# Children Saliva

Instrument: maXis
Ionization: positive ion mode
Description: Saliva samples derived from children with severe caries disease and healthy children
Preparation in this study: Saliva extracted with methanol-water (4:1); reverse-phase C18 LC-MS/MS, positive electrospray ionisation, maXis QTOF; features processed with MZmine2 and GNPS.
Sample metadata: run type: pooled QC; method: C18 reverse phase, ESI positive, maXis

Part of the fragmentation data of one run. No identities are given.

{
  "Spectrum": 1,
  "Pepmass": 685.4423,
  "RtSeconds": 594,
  "productMz": [269.9615, 355.0697, 499.3696, 683.5323, 685.4354],
  "relInt": [538, 2734, 2108, 2018, 10000]
}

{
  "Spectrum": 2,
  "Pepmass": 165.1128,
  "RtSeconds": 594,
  "productMz": [124.0905, 147.0529, 149.0689, 165.1112],
  "relInt": [2793, 1901, 1604, 10000]
}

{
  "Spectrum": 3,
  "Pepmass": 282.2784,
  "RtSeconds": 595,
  "productMz": [162.9872, 179.1062, 200.1181, 240.2648, 263.2067, 282.2755],
  "relInt": [911, 1068, 690, 2825, 925, 10000]
}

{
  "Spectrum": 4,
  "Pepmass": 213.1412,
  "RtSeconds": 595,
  "productMz": [114.0383, 128.0395, 128.9041, 195.1376, 196.1276, 213.1449],
  "relInt": [615, 3315, 535, 963, 1096, 10000]
}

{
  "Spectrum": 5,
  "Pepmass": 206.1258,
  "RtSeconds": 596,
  "productMz": [123.0556, 124.0876, 150.1079, 163.1199, 164.0789, 189.1138, 206.1293],
  "relInt": [1603, 2717, 3015, 1711, 2256, 1305, 10000]
}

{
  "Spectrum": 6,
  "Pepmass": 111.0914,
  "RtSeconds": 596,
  "productMz": [82.9360, 88.0032, 111.0915],
  "relInt": [1356, 3669, 10000]
}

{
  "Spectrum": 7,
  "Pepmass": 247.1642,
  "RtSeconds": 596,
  "productMz": [124.0847, 125.0898, 125.1185, 189.0105, 190.0911, 205.1453, 229.1297],
  "relInt": [10000, 4419, 2322, 1798, 4270, 2360, 1873]
}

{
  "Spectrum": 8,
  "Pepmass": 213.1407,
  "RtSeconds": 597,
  "productMz": [95.0040, 97.1021, 101.0224, 171.1974, 179.0987, 195.1340, 196.9976, 197.1028, 213.1393],
  "relInt": [808, 1473, 1252, 1394, 903, 1410, 206, 2537, 10000]
}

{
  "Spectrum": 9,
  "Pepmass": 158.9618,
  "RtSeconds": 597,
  "productMz": [90.9775, 158.9654],
  "relInt": [10000, 1501]
}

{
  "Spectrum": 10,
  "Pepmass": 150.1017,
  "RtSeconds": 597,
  "productMz": [110.0896, 141.0183, 150.1048],
  "relInt": [1754, 336, 10000]
}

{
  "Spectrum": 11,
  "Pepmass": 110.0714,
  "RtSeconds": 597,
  "productMz": [109.0750, 110.0409, 110.0716, 110.1146, 110.1383],
  "relInt": [2123, 278, 10000, 226, 214]
}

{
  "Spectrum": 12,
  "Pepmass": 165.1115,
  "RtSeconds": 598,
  "productMz": [83.0478, 107.0590, 124.0861, 125.0787, 125.1003, 148.0870, 149.0793, 165.1139],
  "relInt": [435, 557, 2061, 765, 263, 1246, 385, 10000]
}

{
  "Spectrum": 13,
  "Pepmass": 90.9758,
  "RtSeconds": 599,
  "productMz": [78.9961, 84.9913, 88.0039, 89.0005],
  "relInt": [3889, 881, 10000, 3298]
}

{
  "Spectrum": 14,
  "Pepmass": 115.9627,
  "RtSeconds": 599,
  "productMz": [74.9342, 87.9335, 92.9448, 96.9886, 97.9535, 102.9319, 104.9552, 113.9607, 115.9628],
  "relInt": [302, 140, 577, 415, 421, 394, 399, 345, 10000]
}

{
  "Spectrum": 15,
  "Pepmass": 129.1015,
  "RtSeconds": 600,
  "productMz": [83.0885, 85.0405, 88.9519, 100.9574, 104.9479, 111.0769, 113.0361, 116.9721, 117.9769, 118.9649, 119.0020, 119.9597, 120.9693, 126.9671],
  "relInt": [1855, 1615, 2385, 1615, 1927, 1133, 2073, 1422, 1229, 10000, 2338, 2939, 2338, 2939]
}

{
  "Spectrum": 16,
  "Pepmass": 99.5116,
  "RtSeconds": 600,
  "productMz": [74.9363, 78.9999, 83.9976, 87.0036, 88.0030, 89.0003, 91.0050, 97.0081, 97.9537, 98.0017],
  "relInt": [651, 1669, 1646, 5986, 8188, 2332, 2710, 10000, 1301, 2485]
}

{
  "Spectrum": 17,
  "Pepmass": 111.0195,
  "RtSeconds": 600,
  "productMz": [77.9982, 87.0035, 88.0045, 89.0013, 90.0063, 96.0096, 97.0090, 98.0043, 99.0127, 100.0122, 106.0141, 107.0103, 109.0176, 111.0196],
  "relInt": [1138, 7183, 3989, 851, 1001, 1148, 3489, 730, 4104, 4719, 786, 897, 2374, 10000]
}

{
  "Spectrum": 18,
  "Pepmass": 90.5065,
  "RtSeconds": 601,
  "productMz": [78.9981, 79.9939, 82.0202, 83.9990, 84.9949, 87.0031, 88.0024, 88.0233, 89.0011],
  "relInt": [1954, 1097, 1412, 1324, 1122, 10000, 5522, 1248, 5410]
}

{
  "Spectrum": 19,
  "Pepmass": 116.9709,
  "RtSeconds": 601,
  "productMz": [76.9339, 80.4478, 85.9395],
  "relInt": [2915, 3056, 10000]
}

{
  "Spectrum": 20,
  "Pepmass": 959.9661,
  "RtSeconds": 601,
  "productMz": [226.9521, 233.9950, 296.8629, 319.7939, 634.9013, 659.3184, 819.9330, 825.5485, 834.0148, 834.5764, 838.6044, 885.4953, 895.7714, 959.9631],
  "relInt": [751, 908, 640, 760, 983, 686, 649, 1010, 908, 778, 844, 667, 612, 10000]
}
